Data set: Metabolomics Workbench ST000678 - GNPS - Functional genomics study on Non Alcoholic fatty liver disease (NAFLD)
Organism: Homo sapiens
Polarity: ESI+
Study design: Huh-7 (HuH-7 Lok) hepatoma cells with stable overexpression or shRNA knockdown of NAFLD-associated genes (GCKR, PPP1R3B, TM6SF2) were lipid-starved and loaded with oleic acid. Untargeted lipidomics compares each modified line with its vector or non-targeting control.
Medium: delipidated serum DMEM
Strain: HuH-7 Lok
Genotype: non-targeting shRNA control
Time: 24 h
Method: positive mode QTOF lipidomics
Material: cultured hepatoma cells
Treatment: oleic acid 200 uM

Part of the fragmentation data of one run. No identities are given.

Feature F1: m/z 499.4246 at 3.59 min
mz,intensity
499.4221,999
59.0630,197
413.2624,136
446.3602,77
373.9749,59
295.1889,21
109.0776,19
458.3647,13
111.0912,6

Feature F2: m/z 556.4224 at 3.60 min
mz,intensity
556.4288,999
177.0912,306
371.2198,215
539.4070,70
521.3854,51
373.0952,44
251.0873,32
133.0818,28
554.6485,22
133.0629,22

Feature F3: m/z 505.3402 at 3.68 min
mz,intensity
505.3364,999
496.8776,596
59.0636,212
392.2812,123
488.3575,107
133.0809,88
221.1423,86
89.0621,83
362.2302,61
381.2933,38

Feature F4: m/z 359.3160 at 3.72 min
mz,intensity
359.3109,999
342.0961,824
301.1388,783
341.3037,782
267.2691,184
341.3558,170
257.9680,94
234.9145,81
285.2868,76
95.0867,70

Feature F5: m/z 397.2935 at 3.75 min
mz,intensity
397.2957,999
88.1136,270
337.2467,121
285.1691,97
155.0319,93
379.3025,67
338.3413,57
59.0626,54
337.2336,48
173.0398,43

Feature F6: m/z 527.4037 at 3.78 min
mz,intensity
527.4039,999
518.8968,182
133.0858,65
492.3844,51
407.3118,43
177.1109,42
414.2771,34
392.7432,33
384.2373,32
510.3806,32

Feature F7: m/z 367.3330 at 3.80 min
mz,intensity
88.1127,999
367.3325,423
89.1160,332
322.3084,58
337.3634,52
88.0750,29
161.1338,24
149.0189,23
282.2842,23
109.0994,23

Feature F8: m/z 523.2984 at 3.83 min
mz,intensity
523.2943,999
117.0681,441
312.2964,372
132.1364,233
311.2934,150
506.4188,111
407.3247,86
59.0638,85
221.1367,84
401.2376,71

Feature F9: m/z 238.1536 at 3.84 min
mz,intensity
238.1553,999
84.0814,223
221.1446,219
196.1412,81
112.0477,73
137.0666,56
196.1015,49
165.0977,48
196.1119,47
154.0924,46

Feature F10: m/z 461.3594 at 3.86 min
mz,intensity
461.3582,999
452.8488,387
71.0615,190
444.3522,132
444.3224,102
133.0849,53
155.1019,51
177.1117,46
318.1949,41
89.0612,38

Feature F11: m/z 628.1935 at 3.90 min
mz,intensity
371.1003,999
628.1918,845
355.0688,830
445.1200,249
223.0633,205
266.9975,158
281.0511,155
341.0186,150
429.0847,144
593.1534,84

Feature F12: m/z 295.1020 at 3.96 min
mz,intensity
221.1164,999
149.0190,820
151.1155,708
201.0466,681
161.0949,487
253.1559,458
84.0750,440
212.0455,419
199.0304,406
162.0960,367

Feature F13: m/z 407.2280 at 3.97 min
mz,intensity
182.9751,999
407.2238,958
136.9716,884
164.9663,618
295.1047,389
391.2846,96
108.9829,51
149.0214,50
57.0711,47
106.9614,42

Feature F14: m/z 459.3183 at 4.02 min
mz,intensity
69.0464,999
391.2785,295
442.3350,134
399.3007,74
301.1474,74
441.3333,67
149.0192,65
214.9891,62
301.1266,55
424.2720,22

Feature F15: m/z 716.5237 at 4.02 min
mz,intensity
716.5330,999
391.2800,380
326.3416,213
177.0896,95
698.5120,85
149.0232,82
167.0325,54
681.4045,42
279.1594,33
184.0681,27

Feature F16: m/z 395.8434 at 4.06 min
mz,intensity
151.0284,999
150.0249,675
152.0258,391
149.0226,379
152.0355,357
378.3678,255
153.0325,239
170.0367,234
154.0341,137
282.1564,116

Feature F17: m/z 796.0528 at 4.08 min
mz,intensity
778.5367,999
184.0727,565
413.2661,528
600.8764,516
655.5012,413
613.4735,333
777.5154,324
778.5003,300
736.1764,194
391.2820,168

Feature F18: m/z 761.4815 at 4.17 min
mz,intensity
761.4880,999
219.1743,496
184.0723,65
743.5349,49
744.4766,27
744.4502,26
179.1074,26
688.3860,23
632.3181,12

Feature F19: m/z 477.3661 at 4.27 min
mz,intensity
477.3683,999
59.0628,231
417.2808,58
460.2744,51
86.0728,21
149.0169,20
435.2869,16
167.0370,13
88.1137,12
460.2948,11

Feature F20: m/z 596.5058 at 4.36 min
mz,intensity
596.5060,999
579.4873,265
579.5215,44
385.3655,33
89.0598,26
327.2047,25
317.1125,24
133.0859,23
341.3250,22
561.4795,20

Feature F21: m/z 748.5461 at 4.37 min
mz,intensity
748.5485,999
730.5356,240
184.0724,168

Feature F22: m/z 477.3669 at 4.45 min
mz,intensity
436.3103,999
477.3697,751
376.2884,269
59.0627,218
460.2846,61
374.2802,31
149.0255,31
394.2099,21

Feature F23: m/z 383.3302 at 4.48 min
mz,intensity
383.3310,999
301.1401,259
338.3408,25
366.3883,18
365.3044,16
366.3430,9
145.1009,9
275.7440,8
201.1347,7
184.0719,6

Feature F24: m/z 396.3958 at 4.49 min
mz,intensity
59.0629,999
396.3965,993
338.3408,140

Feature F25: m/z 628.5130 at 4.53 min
mz,intensity
628.5119,999
485.3468,233
611.4861,128
359.2045,89
350.3408,61
355.0640,45
611.4550,36
291.2315,26
445.1187,24
209.1134,22

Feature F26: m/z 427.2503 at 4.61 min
mz,intensity
427.2506,999
178.9999,172
247.0600,76
409.3651,47
164.9855,47
88.1139,42
410.3270,33
261.0693,24
410.3753,20
383.1855,20

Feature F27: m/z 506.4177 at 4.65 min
mz,intensity
506.4224,999
88.1124,441
489.3194,309
489.2296,151
433.2663,85
377.1033,66
433.1683,64
116.1465,29
377.1883,26
433.1502,14

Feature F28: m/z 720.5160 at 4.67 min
mz,intensity
720.5181,999
184.0726,184
621.3103,101
100.1118,83
662.5267,28
718.2498,23
561.4960,16
442.2953,15
702.5263,13
579.5159,12

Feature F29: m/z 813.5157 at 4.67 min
mz,intensity
813.5158,999
377.1828,185
595.3441,172
184.0717,116
643.2800,82
757.4470,70
795.5694,57
219.1761,52
628.5286,51
595.3979,46

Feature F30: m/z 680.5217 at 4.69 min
mz,intensity
621.3101,999
59.0631,405
509.1850,188
680.5267,177
565.2460,172
184.0728,129
678.1983,47
622.3175,46
453.1259,42
335.1764,41

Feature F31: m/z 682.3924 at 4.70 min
mz,intensity
622.3138,999
566.2518,194
510.1897,189
621.3109,148
509.1852,95
565.2465,64
454.1232,36
336.1796,32
335.1774,28
453.1236,24

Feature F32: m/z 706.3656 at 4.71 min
mz,intensity
311.2572,999
86.0712,521
565.4756,519
184.0730,506
547.4714,439
185.0755,178
339.2804,173
373.1009,161
521.4460,158
356.0636,149

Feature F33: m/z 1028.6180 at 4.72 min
mz,intensity
621.3085,999
638.3342,471
1028.6125,242
565.2450,63
509.1868,35
391.2834,23

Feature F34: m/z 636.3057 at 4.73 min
mz,intensity
184.0721,999
621.3115,845
495.4304,513
619.3124,492
619.2830,451
621.3270,411
509.1994,297
619.4363,246
618.4847,246
337.1478,242

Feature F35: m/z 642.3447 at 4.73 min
mz,intensity
625.3231,999
642.3470,223
569.2595,112
513.1971,92
624.3180,77
568.2574,65
512.1974,56
511.1972,33
456.1314,29
281.1180,21

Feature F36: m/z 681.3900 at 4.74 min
mz,intensity
621.3086,999
509.1844,310
565.2477,296
335.1768,83
453.1226,77
279.1133,51
622.3147,46
271.2045,44
223.0504,33

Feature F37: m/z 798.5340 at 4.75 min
mz,intensity
615.4962,999
739.4854,983
184.0734,249
780.5450,220
391.2842,102
623.4995,69
764.5325,61
557.4246,47
680.4204,47
299.2574,46

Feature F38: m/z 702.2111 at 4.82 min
mz,intensity
702.2148,999
184.0719,682
355.0693,400
371.1005,388
445.1205,316
429.0879,316
341.0169,167
281.0508,105
667.1755,97
223.0634,83

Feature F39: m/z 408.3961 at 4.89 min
mz,intensity
149.0226,999
391.2842,576
167.0333,138
279.1575,118
408.4005,51
113.1322,43
261.1536,36
71.0876,26
59.0611,25
57.0723,24

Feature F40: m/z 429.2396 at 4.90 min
mz,intensity
429.2389,999
383.3246,51
412.3259,32
165.0906,29
295.1961,20
411.3725,12
341.2156,11
59.0607,7
411.3582,6

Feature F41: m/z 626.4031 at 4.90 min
mz,intensity
487.3433,999
327.1216,518
609.3718,383
591.3740,310
544.3473,52
105.0352,46
463.2365,36
83.0503,23

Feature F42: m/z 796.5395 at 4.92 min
mz,intensity
796.5453,999
737.4740,121
613.4811,111
698.5607,90
716.5658,34
655.5269,32
518.4952,22
536.5015,18
184.0718,9
264.2689,9

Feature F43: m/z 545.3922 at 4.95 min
mz,intensity
545.3866,999
267.1360,128
59.0698,75
59.0633,30

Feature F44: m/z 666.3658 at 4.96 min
mz,intensity
666.3682,999
621.3088,563
565.2468,60
509.1884,58
184.0728,33
186.0753,20
279.1179,16
185.0748,16
387.2799,13
551.4933,12

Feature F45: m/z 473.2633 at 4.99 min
mz,intensity
473.2691,999
59.0629,120
413.2772,78
417.1467,39
417.1755,39
413.2563,39
456.4236,31
417.2519,29
165.0329,9

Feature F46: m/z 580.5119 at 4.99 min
mz,intensity
580.5108,999
302.1441,476
301.1394,384
283.1759,98
133.0863,41
423.3327,38
562.5194,33
391.2788,18
280.2626,15
59.0664,12

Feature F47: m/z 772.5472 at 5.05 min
mz,intensity
772.5455,999
589.4777,117
713.4753,104
184.0717,37
754.5460,29
714.5161,12
313.2706,10
697.5229,8
638.4460,7
770.0747,7

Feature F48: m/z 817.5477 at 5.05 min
mz,intensity
817.5471,999
688.3954,376
744.4589,231
219.1735,159
800.5162,115
632.3315,108
526.2885,83
470.2270,82
364.1839,53
163.1109,42

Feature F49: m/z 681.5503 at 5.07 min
mz,intensity
681.5493,999
622.4760,221
498.4862,122
621.3060,85
468.4754,23
184.0716,17
474.4788,14
509.1818,14
565.2276,13
679.3750,11

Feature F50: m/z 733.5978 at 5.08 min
mz,intensity
675.5437,999
184.0730,242
733.5928,229

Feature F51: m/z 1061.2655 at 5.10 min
mz,intensity
1061.2673,999
697.5235,654
698.5150,124
638.4634,116
675.5694,68
698.5531,60
750.4869,48
639.4462,33
638.4348,31
699.5162,29

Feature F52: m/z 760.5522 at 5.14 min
mz,intensity
702.5079,999
760.5588,870
184.0730,183
700.4880,111
601.5179,64
619.5306,44
742.5380,43

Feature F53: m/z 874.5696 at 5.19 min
mz,intensity
874.5627,999
816.6127,254
375.2898,164
385.2740,151
575.5042,70
518.1629,52
857.5443,52
839.5233,37
603.5347,36
857.5145,26

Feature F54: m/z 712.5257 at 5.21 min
mz,intensity
712.5186,999
701.5593,134
184.0722,133
523.4731,97
653.4153,46
529.4210,42
664.4699,34
653.4614,22
571.4576,22
700.4815,19

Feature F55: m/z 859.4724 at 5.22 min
mz,intensity
859.4779,999
503.1841,176
801.5820,106
599.5035,54
521.2114,24
457.1993,22
799.5249,16
783.5656,16
475.2151,13
367.1933,12

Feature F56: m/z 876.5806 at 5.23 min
mz,intensity
876.5789,999
599.5003,971
577.5150,244
859.5314,194
603.5363,102
858.6000,68
818.5965,47
818.6275,42
339.2896,31
377.3045,31

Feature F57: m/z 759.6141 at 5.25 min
mz,intensity
701.5606,999
759.6082,230
184.0730,210
574.4880,21

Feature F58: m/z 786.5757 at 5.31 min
mz,intensity
786.5699,999
728.5224,810
645.5446,154
184.0726,146
627.5355,46
601.5221,18

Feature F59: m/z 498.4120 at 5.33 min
mz,intensity
463.3757,999
165.0889,656
498.4123,540
211.0961,291
193.0829,235
137.0975,62
481.3813,57
372.9787,55
438.3161,34
480.4142,29

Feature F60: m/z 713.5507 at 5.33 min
mz,intensity
713.5402,999
184.0727,174
705.5274,153
700.5435,130
699.5397,96
704.5138,67
704.5387,63
640.4578,41
654.4543,36
641.4653,29

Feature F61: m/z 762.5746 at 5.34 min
mz,intensity
704.5209,999
762.5710,308
184.0725,153
621.5472,38

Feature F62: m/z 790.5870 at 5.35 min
mz,intensity
339.2881,999
337.2727,952
773.5316,520
755.5215,116
601.5190,70
184.0722,56
311.2567,45
365.3039,35
737.5121,26

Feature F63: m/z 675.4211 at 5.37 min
mz,intensity
184.0729,999
675.4273,973
657.5259,60
534.4574,55

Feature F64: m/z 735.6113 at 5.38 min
mz,intensity
677.5558,999
550.4896,610
184.0726,223
549.4915,68
340.2929,63
339.2896,56
576.5090,29

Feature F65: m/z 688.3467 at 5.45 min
mz,intensity
547.4669,999
184.0729,789
546.4606,100
415.2541,43
133.0864,37
671.5386,28

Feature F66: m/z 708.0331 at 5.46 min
mz,intensity
704.5203,999
184.0726,960
689.5445,613
708.0256,596
652.4633,339
689.5744,296
185.0722,205
667.4183,145
528.4811,139
186.0739,132

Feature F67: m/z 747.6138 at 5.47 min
mz,intensity
689.5604,999
184.0732,255
747.6032,252
575.5026,128

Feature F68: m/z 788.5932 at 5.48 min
mz,intensity
730.5375,999
788.5877,320
184.0728,139

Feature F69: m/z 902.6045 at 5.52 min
mz,intensity
625.5182,999
885.5471,176
339.2896,51
603.5353,31

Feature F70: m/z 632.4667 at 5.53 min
mz,intensity
632.4673,999
311.2592,417
339.2872,266
322.2104,172
491.4474,151
294.1830,61
614.4529,38
308.2042,31
462.2884,16
237.2373,16

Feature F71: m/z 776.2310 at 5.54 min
mz,intensity
776.2312,999
718.5388,338
371.1029,270
355.0722,238
445.1216,154
741.1928,143
730.5396,136
184.0744,129
429.0871,127
281.0512,121

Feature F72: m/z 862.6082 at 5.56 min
mz,intensity
804.5527,999
862.6022,355
184.0724,105
602.5234,29

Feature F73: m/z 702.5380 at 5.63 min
mz,intensity
702.5483,999
684.5381,215
184.0723,193
522.4827,93
504.4789,65
250.2510,48
492.4800,23
547.4670,20
561.4763,18
185.0772,15

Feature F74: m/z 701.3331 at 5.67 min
mz,intensity
184.0727,999
560.4764,416
683.5719,75
147.1235,51
683.5384,41
166.0610,41
559.4963,37
547.4860,37
124.9985,35
560.5201,25

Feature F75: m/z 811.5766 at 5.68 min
mz,intensity
626.5217,999
625.5176,164
339.2903,113
375.2881,56
340.2942,27

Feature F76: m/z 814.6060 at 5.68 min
mz,intensity
756.5549,999
814.6041,362
184.0720,106
625.5198,36

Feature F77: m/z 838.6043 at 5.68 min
mz,intensity
780.5551,999
838.6007,313
184.0727,115
653.5540,25

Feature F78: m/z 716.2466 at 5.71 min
mz,intensity
184.0728,999
654.4868,160
713.5460,159
575.4988,133
691.5883,124
285.2481,114
714.5516,111
713.5680,109
185.0739,107
703.5692,90

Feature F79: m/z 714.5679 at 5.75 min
mz,intensity
573.4885,999
703.5740,936
184.0726,425
666.4791,360
542.4886,153
655.4868,147
531.5024,28
572.4653,25
685.0278,23
655.4457,22

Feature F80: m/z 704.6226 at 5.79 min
mz,intensity
184.0726,999
185.0750,449
686.5677,214
124.9998,96
702.3311,92
184.9625,53
86.0975,38

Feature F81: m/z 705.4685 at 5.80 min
mz,intensity
184.0730,999
185.0760,529
186.0776,258
687.5712,103
703.3287,55
124.9998,42

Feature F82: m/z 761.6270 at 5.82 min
mz,intensity
703.5743,999
184.0724,227
576.5067,59

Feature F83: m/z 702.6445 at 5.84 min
mz,intensity
184.0724,999
561.4839,199
685.5494,70
547.4774,24
700.3556,21

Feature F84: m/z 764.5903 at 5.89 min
mz,intensity
706.5388,999
184.0727,158
623.5023,143
579.5255,99

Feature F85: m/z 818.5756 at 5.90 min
mz,intensity
818.5716,999
365.3054,181
339.2893,175
184.0732,137
801.5604,94
783.5526,22
629.5485,10

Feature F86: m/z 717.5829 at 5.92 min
mz,intensity
717.5890,999
184.0730,341
699.5613,192
537.5038,61
519.4980,50
264.2673,23
265.2728,19
536.5025,11
576.4942,11
518.4962,10

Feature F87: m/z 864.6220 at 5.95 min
mz,intensity
806.5684,999
864.6177,212
604.5361,180
184.0727,124
733.5524,87
603.5379,31
732.5720,22

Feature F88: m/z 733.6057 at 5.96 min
mz,intensity
184.0732,999
185.0757,396
731.2197,160
125.0005,98
184.9632,58
86.0981,40
184.8565,33
550.4893,32
166.0632,24
497.3417,23

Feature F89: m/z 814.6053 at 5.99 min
mz,intensity
756.5532,999
814.5933,329
629.5424,117
184.0733,101
673.5241,29

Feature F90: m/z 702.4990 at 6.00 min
mz,intensity
561.4841,999
184.0733,131

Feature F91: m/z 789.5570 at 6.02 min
mz,intensity
604.5370,999
648.5078,927
603.5336,89
647.5020,64
732.5524,32

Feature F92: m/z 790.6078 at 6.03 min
mz,intensity
732.5532,999
790.6059,191
184.0730,135
605.5389,26
649.5123,26
369.3521,24

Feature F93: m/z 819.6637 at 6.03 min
mz,intensity
732.5512,999
184.0722,162
339.2916,40
819.6670,35
366.3129,30
734.5644,24
340.2855,24

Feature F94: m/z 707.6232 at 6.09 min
mz,intensity
184.0737,999
185.0766,331
186.0783,134
125.0004,26
705.3448,23

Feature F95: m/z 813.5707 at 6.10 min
mz,intensity
628.5387,999
627.5334,109
341.3057,49
342.3089,40

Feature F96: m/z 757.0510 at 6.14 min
mz,intensity
184.0734,999
754.5372,396
755.5402,367
757.0502,325
733.5554,295
732.5552,289
696.4679,46
722.4625,41
571.4707,40
695.4493,39

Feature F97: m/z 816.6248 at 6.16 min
mz,intensity
758.5670,999
816.6182,255
184.0722,122
631.5544,25
627.5353,25

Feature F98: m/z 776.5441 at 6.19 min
mz,intensity
591.5350,999
776.5363,852
635.5026,161

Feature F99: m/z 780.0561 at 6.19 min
mz,intensity
721.4777,999
597.4855,854
758.5638,280
184.0734,261
759.5699,240
575.5030,167
591.5355,133
760.5757,131
146.9819,90
721.5434,65

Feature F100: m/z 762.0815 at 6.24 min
mz,intensity
184.0733,999
185.0759,400
186.0777,286
577.5208,239
759.5707,98
747.5751,84
187.0811,58
760.5739,56
620.5260,48
746.5649,45

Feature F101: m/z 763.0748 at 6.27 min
mz,intensity
758.5670,999
577.5159,946
184.0729,808
578.5156,462
185.0777,354
186.0760,314
578.5377,241
623.4955,206
758.6016,144
575.5048,144

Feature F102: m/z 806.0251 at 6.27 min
mz,intensity
747.5732,999
184.0731,665
784.5883,515
785.5811,400
623.4972,244
786.5891,210
747.4803,141
747.5107,141
781.5334,118
748.5856,116

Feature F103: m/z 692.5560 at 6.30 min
mz,intensity
551.4934,999
184.0718,216
550.4884,198
549.4884,108
315.2735,28

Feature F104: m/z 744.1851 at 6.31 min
mz,intensity
184.0730,999
603.5139,910
602.5189,618
601.5120,555
575.5070,396
600.5043,189
549.4902,123
315.2845,114
601.4930,83
741.5692,71

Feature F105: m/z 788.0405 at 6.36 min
mz,intensity
184.0726,999
185.0759,390
603.5336,371
186.0774,271
788.0295,51
124.9991,40
187.0794,35

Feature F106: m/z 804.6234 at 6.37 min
mz,intensity
746.5691,999
649.5198,186
184.0724,163
663.5313,23
619.5547,20

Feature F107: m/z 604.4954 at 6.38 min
mz,intensity
604.5010,999
427.2533,531
569.3234,105
334.2055,100
587.3384,86
290.2144,52
191.1053,37
427.2921,35
247.0634,32
164.9855,30

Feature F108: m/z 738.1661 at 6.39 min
mz,intensity
695.4576,999
597.4950,982
184.0739,833
186.0781,387
597.4631,357
185.0764,264
187.0766,240
164.0067,222
575.4882,210
679.4718,152

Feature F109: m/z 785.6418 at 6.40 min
mz,intensity
184.0725,999
185.0753,433
783.0853,151
124.9999,87
86.0974,34
521.3419,25

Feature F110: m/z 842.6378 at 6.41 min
mz,intensity
784.5860,999
842.6357,252
184.0729,109
657.5742,20

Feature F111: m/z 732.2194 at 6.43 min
mz,intensity
184.0732,999
185.0757,112
714.6017,30
124.9989,25

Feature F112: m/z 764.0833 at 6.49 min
mz,intensity
579.5331,999
623.5045,523
184.0726,211
734.5770,146
185.0759,78
721.4716,78
186.0751,45
601.5081,37
625.5262,29
756.5386,27

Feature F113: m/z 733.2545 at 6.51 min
mz,intensity
184.0732,999
185.0759,207
186.0786,59
125.0003,26

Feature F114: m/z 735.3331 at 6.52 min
mz,intensity
184.0727,999
185.0753,403
733.2264,121
125.0001,92
497.3420,45
86.0979,39
496.3399,31
479.3324,27
552.5037,24
184.9619,22

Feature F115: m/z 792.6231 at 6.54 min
mz,intensity
651.5331,999
607.5543,162
734.5671,132
184.0732,94
606.5520,29
605.5494,22

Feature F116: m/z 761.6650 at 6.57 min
mz,intensity
184.0719,999
185.0742,414
759.1594,241
124.9995,112
184.8564,77
184.9620,59
86.0972,48
497.3429,42
578.5195,37
523.3577,32

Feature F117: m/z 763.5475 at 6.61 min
mz,intensity
184.0732,999
185.0764,504
186.0777,381
761.1583,64
187.0806,56
124.9998,33

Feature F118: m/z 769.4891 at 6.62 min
mz,intensity
760.5859,999
761.5901,856
628.5332,214
184.0730,198
627.5323,26
